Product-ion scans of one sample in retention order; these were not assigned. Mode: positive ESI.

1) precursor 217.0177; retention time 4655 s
59.0471		18
73.0881		3
111.0067		4
129.1047		10
135.1691		4
139.0664		4
143.1324		2
147.1943		4
155.0863		72
157.0450		77
157.9931		3
158.8219		5
161.0476		11
171.1304		2
172.1089		2
173.0378		28
175.1986		14
181.0724		4
189.1042		6
197.2330		2
199.1635		100
200.1649		6

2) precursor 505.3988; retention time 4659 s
170.9915		7
274.2507		10
374.2349		7
407.4000		8
411.2442		6
417.4553		10
420.8961		9
428.3193		12
429.3602		7
441.5150		7
443.4831		16
445.2526		40
446.3680		21
447.2632		23
459.4918		9
463.5670		8
469.4098		31
470.2576		7
487.3823		100
488.4415		48
489.4046		8
496.9689		70

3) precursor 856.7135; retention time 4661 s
183.9407		100
184.7826		3
491.6987		1
504.4490		1
573.4530		2
600.4821		1
603.7988		1
665.8023		1
673.7811		3
715.6516		1
762.2120		2
779.5108		1
796.5691		2
797.6989		10
798.7681		4
813.8059		1
838.5368		3
839.6119		4

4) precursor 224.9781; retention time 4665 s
99.1123		4
124.0879		5
124.9420		3
135.1239		4
140.0829		3
141.1268		6
147.1363		3
149.1315		5
151.1723		12
161.1946		2
164.1387		5
166.0992		4
167.1128		8
168.1993		11
179.1365		17
183.1835		18
184.0078		9
189.2374		3
197.2160		6
198.1367		4
207.2212		100
208.1815		15

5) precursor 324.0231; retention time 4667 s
111.1262		4
131.0086		3
180.0047		4
184.1674		6
212.0871		3
222.1637		6
228.9907		5
246.1223		4
262.1026		3
264.0699		89
264.9780		100
266.0875		40
266.9659		6
278.3250		7
280.0066		4
289.1707		4
291.3087		3
292.3079		3
296.2617		3
305.3642		14
306.1678		66
307.1313		19

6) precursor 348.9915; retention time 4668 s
135.0636		5
168.1096		5
181.0069		6
187.0708		7
195.1090		12
209.1521		8
210.2418		7
211.2230		9
221.2806		6
223.2151		5
236.1042		5
277.0655		5
279.2053		7
289.1301		27
291.2708		20
292.2891		18
303.2816		6
305.3124		15
308.0388		10
313.3852		12
331.3057		100
332.1746		11

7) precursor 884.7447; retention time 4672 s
183.9790		100
342.2477		7
504.5432		10
530.6355		9
599.8460		9
600.7282		7
601.5695		13
602.5843		10
620.5269		8
628.6512		7
664.6708		9
768.7954		8
799.6211		10
824.1336		12
824.7465		23
825.7393		12
826.8466		35
840.8891		12
841.7505		7
851.0481		10
866.8471		22
867.9138		9

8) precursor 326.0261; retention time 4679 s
207.9757		1
222.9939		3
223.9780		4
224.9787		33
248.9724		1
266.0050		42
266.9891		100

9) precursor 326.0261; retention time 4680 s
123.0480		3
140.0385		3
164.1194		3
166.1229		3
193.2011		4
206.1786		4
211.1404		4
241.2835		2
251.0415		3
252.2126		3
265.0986		6
266.0237		100
267.0057		71
267.9883		5
284.2316		9
289.3229		3
290.1982		3
291.2850		4
298.0059		3
307.2746		17
308.2531		39
309.2520		19

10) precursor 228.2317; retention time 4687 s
88.0636		6
128.0153		66
129.0486		4
137.0233		3
140.0664		5
152.8784		6
154.1320		4
166.1502		3
168.0776		40
169.2033		27
170.0698		36
175.0979		8
182.1203		21
183.0786		6
185.1332		9
186.0956		11
186.9718		12
188.0267		7
193.1827		4
210.1858		100
211.1639		61

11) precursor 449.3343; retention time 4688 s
85.0663		14
99.0512		7
141.0676		23
142.0904		23
199.1718		6
289.0805		18
290.1634		21
291.2591		29
308.2637		7
309.2169		14
361.2411		7
362.9132		6
365.0822		6
377.2684		9
389.2723		13
390.1218		8
391.1359		24
392.4198		5
403.2597		12
407.3242		11
431.3879		100
432.3143		34

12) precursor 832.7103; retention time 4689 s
183.9637		100
184.9617		14
266.8831		3
281.0603		11
300.2558		58
338.3619		3
355.0383		35
356.1052		7
446.4577		3
499.2756		3
547.6068		4
561.6033		5
594.8207		5
620.4846		5
677.5720		4
747.7579		3
772.6029		5
773.4899		14
774.9037		10
796.8376		3
814.8185		15
815.7772		17

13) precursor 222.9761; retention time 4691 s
113.1295		6
123.0545		8
135.1706		6
140.0663		7
149.0730		11
152.1871		6
153.0413		8
154.0917		7
163.0359		16
163.9250		8
165.1879		8
165.9739		13
167.0764		11
177.2253		18
181.0898		15
181.9647		37
187.0689		6
194.1695		6
195.1155		28
205.1862		100
206.1525		9
207.1364		28

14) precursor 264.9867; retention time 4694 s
95.0852		3
97.1009		2
109.1009		2
111.1168		2
121.1009		1
123.1166		1
135.1169		2
137.1326		1
149.1321		2
163.1482		1
207.9758		1
221.9925		7
222.9767		100
223.9780		77
224.9787		30
247.2418		6
247.9721		2
264.9867		54

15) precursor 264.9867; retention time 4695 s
81.0297		3
95.1097		6
97.1023		4
109.0903		5
111.0984		3
121.1506		3
135.1322		6
137.0723		5
149.1486		7
151.1464		7
153.1389		2
163.1223		7
167.1960		4
177.1706		7
181.0560		4
191.1766		4
205.1414		8
207.0997		7
209.2074		2
221.0497		3
247.2182		100
248.2084		3

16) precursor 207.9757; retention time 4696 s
98.0964		1
140.0636		1
148.1119		2
151.9751		1
165.1377		1
166.0855		3
190.1222		1
190.1586		1
207.9759		100

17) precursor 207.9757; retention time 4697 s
82.1054		5
94.9978		6
116.0194		14
122.1660		7
137.1257		15
140.1739		4
145.1371		27
147.9910		74
149.1877		28
151.0663		30
166.1243		46
166.9562		7
180.2138		79
190.1687		44
191.1068		100

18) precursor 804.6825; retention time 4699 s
183.9666		100
185.0426		4
356.3524		86
420.4893		5
446.3818		3
605.6675		20
618.7227		3
663.6352		14
680.7403		3
681.7368		3
719.4290		3
720.2048		3
732.9265		3
744.6973		6
745.5927		12
746.5591		13
761.6625		9
762.6165		3
786.7390		16
787.5504		25
788.5707		5
795.5065		4

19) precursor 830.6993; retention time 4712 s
183.9606		100
185.0352		1
446.4089		2
574.6502		1
588.4160		1
592.6651		1
647.8025		1
668.8113		2
689.6290		11
770.2570		2
771.6804		4
772.7947		1
787.5623		1
798.7622		1
812.8006		5
813.7816		1

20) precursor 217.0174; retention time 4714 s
59.0852		31
86.0191		3
95.1175		2
99.0488		5
102.0567		5
114.9869		16
119.1194		2
128.9953		2
130.0190		12
147.1236		4
155.0282		63
157.0146		86
157.9486		4
159.0280		15
161.1976		9
163.1833		7
173.0468		57
174.9977		18
181.0726		13
189.1107		6
199.0242		100
200.0317		4

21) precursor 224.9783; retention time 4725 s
111.0874		5
112.9492		3
123.1364		5
124.0486		3
136.9647		4
140.9731		3
148.9989		3
150.9474		8
151.9462		4
165.0888		11
166.1379		3
167.0439		6
168.0460		12
179.0299		28
180.0936		4
182.1848		3
183.0462		16
183.9918		7
189.2068		6
197.0954		10
207.1041		100
208.1515		16

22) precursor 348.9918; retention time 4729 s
149.0162		9
157.0445		7
158.9809		5
161.1249		5
177.0816		5
179.0495		8
194.9937		17
237.2335		8
252.1380		9
264.0505		7
267.0630		5
287.2720		17
289.2155		21
291.2455		9
303.2773		8
305.2477		20
306.1577		6
307.1212		12
313.2832		8
321.8096		5
331.2936		100
340.2609		9

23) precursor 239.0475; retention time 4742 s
95.0847		2
116.9678		27
117.9709		9
124.1125		2
138.0002		62
138.9853		4
156.0118		4
162.0004		32
164.1430		3
179.0267		100
180.0112		4
180.9947		49
181.0849		4
182.1536		13
195.0355		4
196.0393		29
196.1698		3
197.0405		79
221.1148		2
221.1307		2
221.2019		4
222.1852		4

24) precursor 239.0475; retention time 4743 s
89.1225		2
99.0249		2
111.0362		2
123.1253		4
133.1463		8
137.0202		2
155.1569		1
163.1570		2
175.1310		3
177.1212		2
179.0360		100
180.1025		7
181.1223		5
182.2191		11
193.1871		9
194.1980		2
195.0833		5
196.1015		22
197.1129		54
211.0933		3
221.1911		63
222.2644		8

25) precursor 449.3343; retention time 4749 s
85.1152		9
99.1156		10
141.0247		30
141.9684		34
179.0325		10
289.1417		21
290.1274		63
291.1039		66
305.2150		13
308.2914		21
309.2167		22
361.1742		10
387.2363		7
389.2106		33
390.1736		10
391.1443		18
393.2095		10
413.1677		9
421.2819		9
431.3469		100
432.3951		37
433.2603		11

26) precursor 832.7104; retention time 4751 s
183.9834		100
185.1134		6
185.9726		3
281.0891		3
355.1558		23
356.1826		7
429.1968		2
446.3919		4
503.2752		5
504.2623		2
547.6663		2
561.6472		5
594.5898		6
691.7727		7
745.6825		2
747.5527		6
772.7465		7
773.7275		9
774.6996		5
775.4871		3
814.6317		11
815.6920		13

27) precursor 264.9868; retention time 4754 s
95.0852		3
97.1008		3
109.1010		2
111.0801		1
111.1167		2
121.1009		2
123.1165		1
135.1167		2
137.1323		1
149.1325		2
165.1634		1
207.9755		1
221.9923		7
222.9767		100
223.9780		77
224.9787		27
247.2420		7
247.9719		2
264.9868		53

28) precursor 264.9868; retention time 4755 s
82.9967		3
109.1135		6
111.1201		5
122.9441		5
125.0459		4
135.1235		8
137.1175		8
141.0772		3
149.1471		7
151.1457		7
163.0882		4
165.1303		5
177.1653		4
181.0789		3
191.1546		4
205.1266		4
207.0516		5
221.1128		3
223.2246		3
229.1801		3
247.2142		100
248.2567		3

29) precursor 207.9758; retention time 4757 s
148.1120		2
150.0920		1
166.0865		2
179.7829		1
190.1222		1
190.1591		2
207.9760		100

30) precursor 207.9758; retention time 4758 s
116.0532		4
126.0588		11
128.0622		4
138.1433		7
145.9603		4
148.0744		5
149.1758		17
152.0839		3
162.1912		3
165.1550		33
166.0904		75
167.1545		28
168.0013		9
180.1071		34
190.1685		80
191.1169		100
194.0768		6

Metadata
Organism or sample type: Homo sapiens
Mass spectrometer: LTQ Orbitrap Velos
Preparation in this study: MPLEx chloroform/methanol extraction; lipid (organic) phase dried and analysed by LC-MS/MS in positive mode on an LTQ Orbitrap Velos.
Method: lipidomics, positive mode
Material: Calu-3 2B4 cells
Time: 18 hours
Treatment: mock infection
Study: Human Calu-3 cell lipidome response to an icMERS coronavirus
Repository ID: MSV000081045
